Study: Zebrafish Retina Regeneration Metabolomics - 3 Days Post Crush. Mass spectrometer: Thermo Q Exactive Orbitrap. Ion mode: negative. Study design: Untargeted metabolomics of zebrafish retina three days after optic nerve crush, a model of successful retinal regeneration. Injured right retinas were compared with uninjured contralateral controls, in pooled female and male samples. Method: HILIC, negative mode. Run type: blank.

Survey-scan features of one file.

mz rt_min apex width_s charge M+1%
159.938 14.20 8.6e6 5 - -
216.853 14.20 4.3e6 7 - -
99.924 14.20 1.1e6 20 - -
116.920 14.20 2.6e5 7 - -
141.016 14.28 2.8e6 157 - -
84.008 14.28 2.1e6 14 - -
132.922 14.30 2.1e6 8 - -
216.853 14.32 4.8e6 7 - -
138.019 14.32 3.4e5 232 - -
159.938 14.34 9.2e6 6 - -
116.927 14.35 8.7e7 18 1 0
117.927 14.37 9.8e6 10 - -
216.853 14.37 5.1e6 5 - -
141.016 14.37 2.9e6 7 - -
121.028 14.39 2.3e6 18 - -
105.018 14.41 8.2e5 6 - -
117.927 14.51 1.0e7 6 - -
116.927 14.54 9.2e7 13 - -
159.938 14.56 1.1e7 17 - -
117.927 14.56 1.0e7 6 - -
158.938 14.61 9.7e7 24 - -
99.924 14.61 1.3e6 25 - -
116.927 14.63 8.9e7 4 - -
132.953 14.63 2.5e5 32 - -
117.927 14.67 1.0e7 4 - -
84.008 14.67 2.0e6 14 - -
116.927 14.68 9.6e7 15 - -
132.922 14.68 2.3e6 21 - -
159.938 14.75 1.1e7 12 - -
117.927 14.75 1.1e7 5 - -
216.853 14.75 6.4e6 22 - -
84.008 14.75 2.0e6 6 - -
158.942 14.75 6.8e5 5 - -
140.985 14.77 1.1e6 13 - -
105.018 14.77 8.2e5 10 - -
158.938 14.84 1.0e8 8 - -
159.938 14.84 1.2e7 4 - -
116.927 14.86 9.8e7 3 - -
158.938 14.91 1.1e8 4 - -
132.922 14.91 2.5e6 5 - -
116.927 14.93 1.0e8 3 1 0
158.938 14.96 1.2e8 4 - -
159.938 14.96 1.3e7 4 - -
